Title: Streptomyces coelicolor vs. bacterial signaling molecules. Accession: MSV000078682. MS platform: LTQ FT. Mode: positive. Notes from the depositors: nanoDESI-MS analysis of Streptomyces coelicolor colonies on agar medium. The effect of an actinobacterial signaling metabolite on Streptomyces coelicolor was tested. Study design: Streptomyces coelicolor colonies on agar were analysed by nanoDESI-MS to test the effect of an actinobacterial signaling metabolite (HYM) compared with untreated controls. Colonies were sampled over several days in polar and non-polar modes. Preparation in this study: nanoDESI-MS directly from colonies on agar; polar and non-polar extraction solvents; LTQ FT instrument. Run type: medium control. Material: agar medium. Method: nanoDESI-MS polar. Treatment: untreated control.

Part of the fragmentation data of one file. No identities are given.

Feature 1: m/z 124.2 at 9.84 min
- INTENSE: 95.8 / 95.0 / 80.9 / 71.8
- MODERATE: 115.0 / 112.9 / 112.2 / 107.1 / 105.9 / 97.0 / 93.0 / 81.8 / 73.0 / 69.9
- FAINT: 117.8 / 56.9

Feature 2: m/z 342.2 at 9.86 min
- INTENSE: 326.0 / 325.2 / 324.2 / 314.1 / 298.2 / 226.1 / 212.2
- MODERATE: 312.2 / 308.0 / 307.1 / 297.2 / 296.1 / 295.1 / 294.3 / 242.3 / 229.3 / 227.2 / 197.1 / 196.2 / 195.1 / 174.1 / 132.0

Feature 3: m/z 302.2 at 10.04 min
- INTENSE: 285.1 / 284.0 / 283.1 / 205.0
- MODERATE: 293.1 / 292.4 / 286.2 / 273.1 / 266.1 / 256.2 / 255.2 / 245.1 / 227.0 / 213.1 / 212.0 / 204.0 / 197.0 / 186.0 / 185.0 / 182.0 / 175.0 / 171.0

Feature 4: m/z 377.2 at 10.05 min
- INTENSE: 260.9
- MODERATE: 360.2 / 359.1 / 358.0 / 261.9 / 249.1 / 231.0
- FAINT: 341.3 / 332.2 / 245.0 / 233.0 / 230.0 / 229.1

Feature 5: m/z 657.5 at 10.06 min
- INTENSE: 640.3 / 639.3 / 613.3 / 595.4 / 557.3 / 556.3
- MODERATE: 614.3 / 596.4 / 538.3 / 449.3 / 336.1
- FAINT: 638.3 / 510.3 / 459.2 / 362.2

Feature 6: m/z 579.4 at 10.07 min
- INTENSE: 569.6 / 562.2 / 561.2 / 560.2 / 535.2 / 463.3
- MODERATE: 563.4 / 542.2 / 534.3 / 521.5 / 480.2 / 466.3 / 465.2 / 464.3 / 462.4 / 451.2 / 450.2 / 449.2 / 431.3 / 350.2 / 327.2 / 257.1

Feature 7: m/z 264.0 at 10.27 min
- INTENSE: 115.9
- MODERATE: 246.0 / 245.0 / 185.0 / 166.0 / 119.9
- FAINT: 247.1 / 219.0 / 218.1 / 217.0 / 202.9 / 199.0 / 149.9

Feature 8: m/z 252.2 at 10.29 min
- INTENSE: 235.0 / 234.0 / 233.0 / 223.1 / 205.1 / 165.9 / 154.0 / 137.9 / 136.0 / 109.9
- MODERATE: 242.7 / 224.1 / 208.2 / 207.1 / 206.0 / 190.9 / 178.0 / 166.9 / 154.9 / 121.9
- FAINT: 151.9 / 137.0

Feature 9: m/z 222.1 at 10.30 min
- INTENSE: 205.0 / 204.0 / 203.0 / 176.0 / 175.0
- MODERATE: 212.8 / 194.0 / 193.0 / 192.0 / 178.9 / 178.0 / 177.0 / 162.9 / 160.1 / 151.0 / 150.0 / 148.9 / 147.0 / 135.1 / 103.8
- FAINT: 166.1 / 136.0

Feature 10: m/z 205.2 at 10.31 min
- INTENSE: 186.0 / 176.0 / 159.9
- MODERATE: 197.1 / 187.1 / 177.1 / 162.0 / 158.0 / 133.9
- FAINT: 194.0 / 175.0 / 161.1 / 148.2 / 130.0
